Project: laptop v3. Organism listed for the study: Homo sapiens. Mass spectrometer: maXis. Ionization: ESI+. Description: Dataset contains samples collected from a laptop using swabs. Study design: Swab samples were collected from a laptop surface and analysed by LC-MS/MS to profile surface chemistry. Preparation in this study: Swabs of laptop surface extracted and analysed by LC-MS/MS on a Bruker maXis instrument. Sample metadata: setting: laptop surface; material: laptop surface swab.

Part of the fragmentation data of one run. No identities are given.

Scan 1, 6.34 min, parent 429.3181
m/e	121.0719	121.0990	145.0983	158.0664	170.0171	170.9337	173.1323	198.1309	223.1581	225.1277	345.3006	355.2635	391.2986	429.3182
I	467	820	484	459	492	435	426	426	443	426	435	443	475	10000

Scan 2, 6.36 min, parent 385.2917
m/e	100.9655	123.1110	133.0990	141.0571	153.0516	172.0169	217.1936	239.2402	242.2454	269.1272	281.2428	289.2899	328.1768	385.2924
I	1409	1217	1312	1265	1122	1360	1146	1146	1146	1384	1169	1193	1193	10000

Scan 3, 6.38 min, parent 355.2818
m/e	95.0842	106.0473	123.0361	126.1234	130.0506	143.9223	160.9875	169.1395	170.0977	184.0805	197.1303	235.2403	327.9286	355.2812
I	658	822	688	718	658	792	688	792	762	688	703	837	837	10000

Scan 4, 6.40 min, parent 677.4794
m/e	107.0843	163.0808	184.0731	346.2067	376.2456	377.2479	410.1722	491.3373	493.3212	619.4344	621.2280	674.4299	675.4410	677.4807
I	259	259	305	274	600	323	253	372	338	302	299	247	719	10000

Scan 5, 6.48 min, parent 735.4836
m/e	149.0946	152.1133	184.0658	233.1161	237.1078	249.1347	305.2073	393.2617	435.2578	465.2521	731.4571	732.4650	733.4666	735.4843
I	979	946	935	1144	1067	858	880	1034	880	924	902	957	1672	10000

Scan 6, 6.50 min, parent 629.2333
m/e	121.0990	161.0956	193.1117	255.1377	261.1084	308.2018	317.1686	321.2433	333.1678	409.1243	513.3698	615.3970	627.3824	629.2363
I	2122	2286	2396	2231	7437	2260	4463	2617	2231	2893	2396	2177	2507	10000

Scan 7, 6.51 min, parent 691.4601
m/e	107.0839	189.1657	227.1301	321.1899	323.1637	355.2798	379.2074	395.1887	425.2258	463.2437	505.3524	687.4482	689.4430	691.4598
I	1028	674	1071	782	739	942	717	653	856	792	728	643	2141	10000

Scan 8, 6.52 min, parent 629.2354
m/e	105.0314	157.0989	161.0985	256.2352	261.1109	269.1501	317.1693	329.1901	409.1255	410.1258	507.1995	627.3662	627.4200	629.2344
I	1366	1632	1774	2307	8149	1318	3816	1412	3596	2261	3484	1350	1334	10000

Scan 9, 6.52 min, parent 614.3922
m/e	177.1695	249.1829	255.2429	346.2141	367.7440	425.3429	429.2637	455.2728	501.3219	532.4050	597.4735	611.3876	612.3929	614.3914
I	464	518	487	510	479	502	526	533	533	495	688	950	1392	10000

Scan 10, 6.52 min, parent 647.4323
m/e	159.1145	163.1443	184.0734	335.2502	403.2868	419.2256	531.3188	614.3911	614.8799	631.4590	644.3746	644.4120	645.4061	647.4320
I	536	561	579	524	444	758	468	826	511	425	437	450	1854	10000

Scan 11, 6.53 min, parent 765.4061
m/e	163.0707	171.1025	315.1847	355.2957	419.2493	423.2449	449.2710	466.3199	467.2628	761.4738	762.4728	763.4732	763.5126	765.4024
I	1688	2018	1514	1644	1732	2150	1710	2280	1558	1732	1688	4802	3530	10000

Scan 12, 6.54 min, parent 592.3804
m/e	198.1507	287.1970	347.2494	349.2309	391.3108	531.3839	551.3275	552.3364	553.3556	572.3586	573.3561	589.3926	590.3901	592.3817
I	548	495	561	515	515	522	990	548	594	489	475	2456	1426	10000

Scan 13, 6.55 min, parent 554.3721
m/e	125.0966	151.1053	209.8830	261.1298	309.1523	309.2328	317.1295	351.1827	438.2801	521.3803	535.4078	551.3499	552.3580	554.3718
I	729	575	558	703	686	660	549	549	609	583	566	3372	1647	10000

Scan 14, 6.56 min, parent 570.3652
m/e	133.1047	185.1378	267.1506	268.1233	277.1492	353.2312	399.2965	526.3483	549.3832	556.3410	567.3418	567.3706	568.3636	570.3655
I	541	460	362	368	471	400	400	384	379	368	817	1071	752	10000

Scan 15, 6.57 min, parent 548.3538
m/e	171.1057	211.0916	261.1075	267.1538	277.1809	293.2053	305.1720	427.3005	445.2878	475.3299	545.3483	546.3571	546.4702	548.3530
I	192	196	279	375	252	265	279	196	209	199	1812	1002	325	10000

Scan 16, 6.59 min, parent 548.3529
m/e	139.0792	175.1450	181.0816	267.1555	307.2187	321.2387	323.1836	405.2631	415.3240	545.3500	545.3992	546.3487	546.4142	548.3535
I	246	339	286	253	319	269	282	242	262	1781	568	811	269	10000

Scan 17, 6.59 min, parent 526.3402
m/e	133.0839	177.1640	209.1161	227.1264	285.2351	320.1391	379.3269	511.3102	511.3643	523.2673	523.3326	524.3295	524.3653	526.3400
I	335	331	370	281	293	351	328	293	289	285	624	441	491	10000

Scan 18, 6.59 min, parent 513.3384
m/e	99.0266	105.0778	133.1115	145.1054	171.0974	205.0364	225.0589	287.1536	396.2506	399.2885	453.2986	455.3133	511.3585	513.3395
I	638	947	649	627	989	627	638	883	862	638	915	638	734	10000

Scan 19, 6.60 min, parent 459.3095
m/e	97.0655	185.0717	202.8101	225.0679	241.1570	241.1940	259.0578	271.2065	274.2599	315.1631	318.2171	393.3188	456.3123	457.3133
I	2205	2047	2008	2401	2008	2008	2008	2993	2008	2323	2047	2047	2244	10000

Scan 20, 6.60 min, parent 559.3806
m/e	185.0807	261.1197	277.1674	285.2417	303.2053	307.1986	331.1626	345.2450	445.2870	501.3591	526.3346	526.8386	557.3743	559.3767
I	2030	2119	1970	2030	1970	1970	2986	2209	2090	1940	4717	1910	5254	10000

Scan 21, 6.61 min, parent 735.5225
m/e	149.1309	205.1259	267.1263	361.2478	367.2002	389.2391	435.2320	476.3395	529.3466	716.4339	717.4510	732.4634	733.4714	735.5209
I	241	227	222	233	238	247	211	202	208	213	213	288	576	10000

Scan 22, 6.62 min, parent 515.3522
m/e	95.0822	120.8772	123.0889	133.1046	145.1078	147.1205	195.0638	269.1498	270.1360	396.2863	397.2730	471.3392	513.3521	515.3511
I	1526	1471	1444	1417	1826	1744	1417	1444	1553	1526	1553	1444	4851	10000

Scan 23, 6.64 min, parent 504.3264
m/e	127.1167	233.1132	235.1300	273.1791	274.1840	293.2088	319.2200	390.1842	434.3331	439.3098	443.3110	501.3195	502.3177	504.3257
I	511	1215	619	2175	751	2175	673	542	612	720	580	1177	1881	10000

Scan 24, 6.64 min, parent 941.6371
m/e	173.1350	197.0768	317.1288	343.2208	351.2700	427.2111	467.2900	615.4221	616.4439	937.5718	939.5298	939.5834	939.6719	941.6376
I	251	276	200	222	222	432	359	210	220	246	259	317	210	10000

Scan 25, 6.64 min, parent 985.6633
m/e	155.1051	223.1269	351.1708	369.1761	433.2207	541.3153	581.3362	724.4182	981.6095	982.5785	983.5528	983.5635	983.6182	985.6635
I	907	829	873	918	817	795	997	862	1120	1556	795	1400	1221	10000

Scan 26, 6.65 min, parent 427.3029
m/e	111.0433	131.0826	135.1195	142.9415	157.0154	171.1207	280.6991	292.1512	299.2534	323.9179	363.1967	425.2846	425.3263	427.2998
I	1922	2882	1780	2206	1815	1957	1743	1743	1851	2029	1922	2456	2314	10000

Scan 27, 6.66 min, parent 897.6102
m/e	211.0926	236.1238	307.1623	379.2453	427.2100	453.3222	467.3003	471.3119	591.2468	893.5834	895.5038	895.5735	895.6334	897.6100
I	295	207	225	213	648	249	448	207	205	345	267	339	215	10000

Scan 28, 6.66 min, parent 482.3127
m/e	101.0593	163.1466	175.1501	177.1665	197.0794	204.1360	214.1387	227.1309	449.3450	479.2614	479.3317	480.3026	480.3401	482.3119
I	551	679	759	671	671	591	520	511	528	687	1511	792	1351	10000

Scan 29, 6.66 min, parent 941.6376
m/e	184.0774	193.1256	215.1788	374.3046	427.2047	462.2577	485.3391	528.3478	531.3502	557.3319	616.4163	937.5581	939.5864	941.6357
I	567	560	525	532	596	546	532	596	553	518	553	830	688	10000

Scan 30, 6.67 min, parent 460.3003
m/e	109.0984	157.0856	181.1002	191.1810	203.1443	211.2050	218.1997	219.2055	285.2446	305.1839	421.1808	457.3033	457.3494	460.3006
I	229	290	303	245	286	286	233	229	327	233	319	348	249	10000

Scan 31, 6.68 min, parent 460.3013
m/e	95.0890	111.0461	149.1309	213.1104	251.2000	255.2345	285.2461	286.2402	303.1900	441.3176	457.2850	457.3211	457.3747	460.3001
I	277	303	375	448	354	384	699	341	410	307	307	277	508	10000

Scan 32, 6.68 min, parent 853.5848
m/e	135.0757	167.1074	193.0830	249.1095	267.1212	271.1043	427.2119	471.2363	485.3192	519.3152	849.4984	850.4879	851.5323	853.5833
I	138	135	123	178	136	122	208	123	130	127	204	120	302	10000

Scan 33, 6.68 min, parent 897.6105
m/e	125.0936	405.2752	427.2073	427.2509	437.3009	471.2736	474.2455	489.3051	542.3535	615.3749	893.5596	894.5598	895.5590	897.6107
I	432	406	497	318	292	375	314	345	284	305	571	584	715	10000

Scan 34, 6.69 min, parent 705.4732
m/e	107.0838	227.1734	333.2024	362.2728	365.1410	377.2500	377.2809	419.2830	439.2291	463.2492	540.3316	702.4768	703.4365	705.4741
I	950	804	1061	972	1218	760	1050	838	715	771	771	782	1732	10000

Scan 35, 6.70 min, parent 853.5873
m/e	134.1045	239.1725	265.1101	311.2569	339.2048	351.2569	439.2191	439.2982	850.4838	850.5289	851.2874	851.5197	851.5687	853.5853
I	147	168	139	172	151	127	164	141	186	268	151	251	241	10000

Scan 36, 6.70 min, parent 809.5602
m/e	125.0047	125.0959	135.1217	184.0710	293.2095	365.1414	367.2169	465.3127	466.3593	793.5142	805.5120	806.5226	807.5192	809.5599
I	114	95	135	268	95	139	103	99	111	102	108	117	249	10000

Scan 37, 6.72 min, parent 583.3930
m/e	244.1650	256.2585	311.2955	313.2679	317.1701	318.1818	327.1826	497.3517	564.3759	566.4044	580.3835	581.3635	581.3968	583.3909
I	316	699	359	331	416	368	335	397	321	321	902	1195	1266	10000

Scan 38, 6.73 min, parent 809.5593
m/e	157.1039	184.0743	277.1922	433.2993	481.3158	502.2834	515.3037	542.3074	749.5206	805.5067	806.5182	807.4919	807.5382	809.5587
I	118	333	112	109	110	116	129	128	112	116	160	147	213	10000

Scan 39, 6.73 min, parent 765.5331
m/e	123.0801	181.0951	186.1352	217.0981	269.1173	351.1674	435.3205	439.2418	495.2335	576.3483	761.5008	762.4834	763.4942	765.5330
I	88	83	80	68	86	92	77	82	76	88	87	68	170	10000

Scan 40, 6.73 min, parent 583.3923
m/e	147.1198	165.0905	189.1621	217.1614	242.1587	256.2627	265.1404	317.1681	327.2939	353.2885	580.3535	580.4056	581.3714	583.3899
I	430	395	375	430	435	532	349	552	354	420	542	405	1043	10000

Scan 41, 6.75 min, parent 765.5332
m/e	137.1323	146.1061	349.2696	427.2483	435.2360	435.2763	439.3044	445.2326	451.3309	465.3443	762.5121	763.3705	763.4888	765.5328
I	83	90	62	57	64	65	61	64	67	67	80	77	223	10000

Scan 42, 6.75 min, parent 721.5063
m/e	171.1027	173.1316	182.0973	379.2149	417.2320	423.2225	429.2841	479.2639	494.3091	523.3462	645.4200	717.4520	719.4478	721.5060
I	62	65	63	70	63	73	71	73	62	73	70	66	187	10000

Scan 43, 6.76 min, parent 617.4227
m/e	145.1366	192.9008	270.2408	277.1890	280.2299	310.2019	358.1705	365.1291	375.2153	583.4191	601.3928	614.3961	615.4135	617.4221
I	707	603	572	582	863	603	842	1757	936	634	582	853	1934	10000

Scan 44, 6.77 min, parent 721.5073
m/e	121.1041	154.0915	184.0739	243.1110	249.1014	271.1503	419.2398	420.2432	465.3326	635.3756	664.2015	719.4566	721.5068
I	64	62	51	72	64	55	57	55	82	57	58	193	10000

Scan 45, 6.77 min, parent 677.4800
m/e	151.1118	163.0782	345.2054	353.2088	391.2492	442.2195	545.3403	591.3539	617.4135	673.4305	674.4226	675.4287	675.4830	677.4800
I	149	106	90	87	93	101	125	85	95	87	127	181	125	10000

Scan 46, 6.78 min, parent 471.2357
m/e	95.0852	128.0715	135.1151	142.9379	165.1008	198.1169	229.1869	245.1355	263.1516	348.1592	391.2671	437.3102	469.3088	471.2366
I	999	1136	1102	1360	895	912	1050	2203	1945	947	1239	1498	1825	10000

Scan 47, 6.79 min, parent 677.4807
m/e	349.2767	403.2453	674.3757	674.4414	675.4381	677.4805
I	88	58	57	64	103	10000

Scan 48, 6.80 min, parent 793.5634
m/e	111.0433	139.0661	171.1053	184.0732	251.1654	461.3058	465.3354	471.2307	485.3279	717.5151	790.4940	790.5397	791.5027	793.5620
I	193	207	212	188	198	248	269	215	238	184	205	238	555	10000

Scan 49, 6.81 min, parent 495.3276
m/e	123.0757	129.0715	138.0689	139.1294	167.0663	196.0538	211.0914	217.0864	237.2328	326.3170	450.7986	457.3243	493.3417	495.3331
I	1962	1608	1526	1499	2725	1499	2017	1499	1716	1989	1771	1663	9946	10000

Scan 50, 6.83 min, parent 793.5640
m/e	163.1087	225.1068	431.2670	433.1509	433.2952	435.3037	465.3339	471.2990	516.2581	727.4798	789.4990	790.5149	791.5048	793.5639
I	209	216	186	280	233	266	301	198	193	247	209	266	546	10000

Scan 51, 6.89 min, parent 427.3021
m/e	95.0814	122.1004	161.1288	184.0939	189.1411	191.0714	194.9085	263.1808	301.1385	305.1860	369.2955	384.2464	425.2908	427.3025
I	587	479	470	470	479	542	515	470	723	578	1210	461	2620	10000

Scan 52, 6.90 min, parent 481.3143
m/e	95.9306	133.1025	138.0527	209.0856	225.2144	227.1493	268.7914	281.1733	291.2754	343.9829	383.2375	464.4067	479.3409	481.3134
I	1710	1611	1974	1743	1776	2040	1710	2664	1677	1677	2335	1776	4771	10000

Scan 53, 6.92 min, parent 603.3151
m/e	142.9392	149.0194	195.0598	239.0841	299.2006	389.2448	391.2845	483.3652	506.3323	523.3607	600.3633	600.4549	601.3934	603.3151
I	1026	231	237	504	244	280	278	1592	267	651	267	432	941	10000

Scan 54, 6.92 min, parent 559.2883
m/e	107.0876	120.9911	125.1004	142.9401	161.0958	171.0976	255.2331	261.1461	357.3131	439.3412	440.3555	461.2879	557.3704	559.2848
I	941	851	895	1268	1284	911	985	2090	865	2209	1179	895	2478	10000

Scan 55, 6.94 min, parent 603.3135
m/e	142.9360	151.0328	157.0854	483.3663	484.3619	505.3270	517.3086	563.3719	565.3511	599.4419	600.4418	601.4015	601.4485	603.3130
I	823	782	912	2286	983	993	833	792	712	1565	5938	1865	2507	10000

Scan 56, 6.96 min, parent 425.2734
m/e	112.9401	124.1258	131.0866	205.1989	236.1620	245.0638	253.1864	258.1913	295.1502	329.1935	337.3213	353.2573	410.3875	423.3158
I	7424	7882	8335	9547	7731	9396	8486	7731	7424	7576	7424	8033	8335	10000

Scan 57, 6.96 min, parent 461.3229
m/e	95.0833	145.0959	175.0767	176.0832	181.0995	197.9713	225.1008	267.2188	389.3185	433.0788	458.3517	459.3121	459.3594	461.3240
I	1237	1425	1237	2070	1290	1398	1478	1425	1398	1613	3979	2930	3467	10000

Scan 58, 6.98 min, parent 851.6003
m/e	151.1087	313.2778	369.2962	379.1819	397.2217	465.2987	470.3266	780.4245	807.9980	848.5262	849.5412	849.5654	849.5753	851.6037
I	169	195	325	149	149	204	171	154	263	261	184	426	349	10000

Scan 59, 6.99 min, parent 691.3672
m/e	142.9399	151.0345	239.0845	319.1819	345.2032	391.2420	417.2276	533.3682	543.3923	571.4174	572.4227	573.4297	689.4561	691.3668
I	448	366	479	269	310	269	272	283	300	1710	590	334	838	10000

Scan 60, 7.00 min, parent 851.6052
m/e	107.0822	184.0750	271.1626	273.1653	375.2752	509.3463	565.3713	809.0070	831.4799	847.5255	847.5955	848.5554	849.5613	851.6041
I	139	129	127	169	125	125	150	180	134	146	125	275	176	10000

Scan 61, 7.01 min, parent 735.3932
m/e	173.1322	239.0906	309.1351	391.2796	493.3501	549.3623	556.4673	615.4402	616.4435	675.4585	731.4543	732.4724	733.4702	735.3931
I	419	446	395	479	395	363	414	1730	665	409	735	456	2117	10000

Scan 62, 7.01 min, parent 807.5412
m/e	184.0714	227.1282	331.1809	457.2902	493.3219	547.2300	551.3058	590.3340	735.3932	803.4936	804.5063	805.4770	805.5195	807.5419
I	967	777	605	596	579	777	1002	544	898	777	1002	1183	1469	10000

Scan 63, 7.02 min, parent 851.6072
m/e	211.0943	274.1479	329.2062	423.3152	447.3070	509.3214	509.3606	779.5483	780.4252	807.9965	847.5787	848.5566	849.5508	851.6074
I	130	128	123	119	106	119	123	106	106	104	147	111	240	10000

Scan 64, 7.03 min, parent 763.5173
m/e	121.1025	319.0938	332.1801	365.1382	423.3075	449.3199	460.3481	507.2769	602.4303	692.3794	693.4272	760.5112	761.4954	763.5170
I	321	306	321	333	476	352	275	526	298	298	360	352	720	10000

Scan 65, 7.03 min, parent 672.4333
m/e	151.1111	302.1431	325.1970	347.2525	359.2210	401.2234	451.3121	590.4141	618.6592	668.4871	669.4367	669.9331	670.4467	672.4348
I	491	378	359	520	954	368	378	402	383	534	992	378	378	10000

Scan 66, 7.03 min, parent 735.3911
m/e	133.1023	161.1362	267.1560	347.2467	366.1360	423.2982	455.2225	556.4503	615.4441	616.4487	732.4910	733.4062	733.4779	735.3921
I	825	1104	895	1074	765	2037	815	1173	1641	835	964	696	2913	10000

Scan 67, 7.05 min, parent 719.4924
m/e	72.9438	109.0602	112.0585	247.1147	417.2247	419.2416	463.2576	562.4029	617.4240	716.3383	716.4819	716.9650	717.4562	719.4901
I	168	217	168	177	179	278	286	198	209	182	337	203	369	10000

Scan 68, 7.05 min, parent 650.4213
m/e	143.0670	171.0992	174.1386	226.1133	283.2678	305.1962	347.2554	463.3173	604.3759	646.4273	647.3600	647.4210	648.4480	650.4213
I	215	326	215	222	315	308	222	222	258	268	440	1302	1213	10000

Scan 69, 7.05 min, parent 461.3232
m/e	107.0863	132.0720	137.0544	143.0884	147.0836	149.1261	173.1271	183.1265	185.1313	248.0864	251.1780	279.0759	367.2901	461.3240
I	1012	908	925	890	960	942	942	942	1047	908	977	908	908	10000

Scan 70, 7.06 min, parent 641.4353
m/e	191.1125	229.1630	319.2219	345.2045	346.2045	429.2610	453.3122	544.6717	624.4136	638.3972	638.4675	639.4204	639.9149	641.4348
I	557	513	527	1113	732	498	513	535	593	1069	806	1978	564	10000

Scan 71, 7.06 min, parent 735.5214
m/e	127.0764	147.1053	267.1235	333.1706	422.3002	485.2915	505.3566	547.3643	619.4229	642.5182	731.4612	732.4418	733.4978	735.5222
I	430	393	424	387	406	510	436	498	424	399	461	547	1844	10000

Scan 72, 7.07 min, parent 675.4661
m/e	259.1549	317.1645	347.2536	361.2422	377.2295	377.2398	419.2253	420.2261	601.4473	662.4025	672.4404	672.9352	673.4442	675.4640
I	163	135	233	137	147	140	483	175	147	159	168	145	408	10000

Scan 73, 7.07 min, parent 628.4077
m/e	186.1216	232.1363	347.2542	351.2585	389.2538	427.3538	447.3064	505.3248	611.4390	621.4160	625.3810	625.4388	626.4302	628.4077
I	386	406	272	315	406	327	299	319	398	303	394	713	351	10000

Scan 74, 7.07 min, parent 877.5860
m/e	143.1122	293.1073	419.2408	421.2913	461.3140	465.3067	531.3259	553.3349	595.3298	675.4207	705.4058	873.5513	875.5848	877.5864
I	367	494	389	400	405	372	378	383	439	394	361	378	1177	10000

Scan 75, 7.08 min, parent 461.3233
m/e	99.0425	105.0767	119.0868	143.0908	145.1014	165.0880	191.1164	246.1795	248.1428	351.2233	355.3234	422.3206	459.2945	461.3223
I	972	991	897	972	1345	953	878	860	878	841	953	991	991	10000

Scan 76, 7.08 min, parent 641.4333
m/e	207.1349	237.1011	279.1457	343.1865	345.2038	409.3045	439.3542	606.3989	606.8894	607.4072	638.4133	638.9293	639.4052	641.4337
I	346	295	276	430	309	346	304	1295	720	393	524	332	2058	10000

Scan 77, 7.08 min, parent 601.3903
m/e	133.1069	161.1257	223.1360	233.1160	318.1640	320.2175	331.1989	429.2772	491.2762	543.3855	544.3762	599.3815	599.4179	601.3981
I	1959	2566	1931	2219	2450	2277	2593	2507	2075	2133	2075	2681	3574	10000

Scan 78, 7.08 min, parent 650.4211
m/e	223.0914	283.2608	315.1597	337.2361	338.2415	351.2606	371.2029	391.3231	605.3432	629.4474	647.4670	648.4250	648.4729	650.4199
I	1182	1804	1166	1804	1509	1058	1011	1073	1104	1027	10000	5161	6235	8384

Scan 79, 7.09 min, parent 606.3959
m/e	151.1511	223.1482	281.1439	281.1711	283.2714	293.1717	333.2045	349.1643	603.3141	603.4037	603.4363	604.4009	604.4379	606.3970
I	293	245	308	308	334	249	271	516	486	1187	1492	1270	828	10000

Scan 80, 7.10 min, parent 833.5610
m/e	95.0873	161.1031	337.2050	425.2932	426.3069	461.3318	491.2965	509.3430	510.3448	551.3009	830.5452	831.5236	831.5636	833.5587
I	449	349	353	357	318	432	357	362	353	392	323	950	732	10000

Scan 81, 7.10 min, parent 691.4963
m/e	75.9568	139.0640	317.1773	365.1286	375.2488	377.2380	391.2429	433.2215	569.2863	647.4888	674.4637	688.4760	689.4567	691.4958
I	709	667	969	1177	667	740	698	646	656	667	698	1115	4094	10000

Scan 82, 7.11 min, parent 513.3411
m/e	131.0903	135.1199	149.1360	151.1186	174.1100	207.1007	257.0937	275.1088	326.2744	455.3259	456.3154	510.3432	511.3522	513.3433
I	1113	1057	1396	1038	1038	1207	1377	2944	1038	1359	1283	3020	2434	10000

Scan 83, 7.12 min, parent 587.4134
m/e	111.0442	203.1421	237.1138	317.1736	331.1714	332.1685	416.2989	421.2684	584.3784	584.8882	585.2952	585.3870	585.8813	587.4132
I	128	128	151	263	359	169	132	134	1184	1225	132	1007	153	10000

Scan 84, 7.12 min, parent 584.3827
m/e	281.1832	281.2458	283.2630	317.1793	331.1719	332.1824	421.2508	456.3516	547.3724	581.3568	581.3996	582.3822	582.4296	584.3848
I	269	269	584	242	242	289	378	265	226	411	673	524	226	10000

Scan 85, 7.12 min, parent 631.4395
m/e	159.1109	193.1183	332.2172	334.1664	371.2478	375.2012	389.2556	563.3692	589.3444	621.4252	628.8998	629.3995	629.4404	631.4384
I	1646	1077	1017	947	1207	1113	1870	994	1030	876	970	1609	1775	10000

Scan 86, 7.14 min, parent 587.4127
m/e	63.0872	127.0541	261.1425	315.1654	317.1693	331.1741	333.1633	411.3752	525.2677	571.4132	584.3824	584.8812	585.3845	587.4110
I	330	304	380	598	309	370	537	304	360	299	1815	593	1278	10000

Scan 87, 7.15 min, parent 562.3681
m/e	233.1145	430.3011	547.3623	559.4170	560.3011	560.4207	562.3687
I	293	249	314	6162	329	4927	10000

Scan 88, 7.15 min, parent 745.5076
m/e	165.0931	187.1145	215.1762	417.3022	419.2444	431.2743	463.2530	464.2565	549.2947	741.4873	742.4738	743.4460	743.4965	745.5044
I	484	595	484	412	434	350	534	490	373	573	679	617	467	10000

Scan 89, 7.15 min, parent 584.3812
m/e	121.0997	122.1047	227.1224	289.1377	293.1677	317.1726	358.8747	421.2524	483.3672	513.3723	581.3851	581.4373	582.3940	584.3827
I	1232	790	1111	857	857	1566	803	1700	910	897	2678	1245	1768	10000

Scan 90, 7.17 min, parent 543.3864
m/e	107.0900	132.0857	137.0963	165.1314	192.9616	193.0893	201.7610	233.1133	527.3363	540.3564	540.8578	541.3582	541.8570	543.3873
I	318	307	440	350	313	329	323	366	366	2178	1447	1431	504	10000

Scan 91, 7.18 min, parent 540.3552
m/e	125.0921	233.1130	247.2040	283.2554	301.2108	313.2710	335.1736	408.3756	463.3137	481.3493	496.3847	537.3797	538.3768	540.3542
I	691	412	433	489	558	1012	412	502	628	502	412	2527	1033	10000
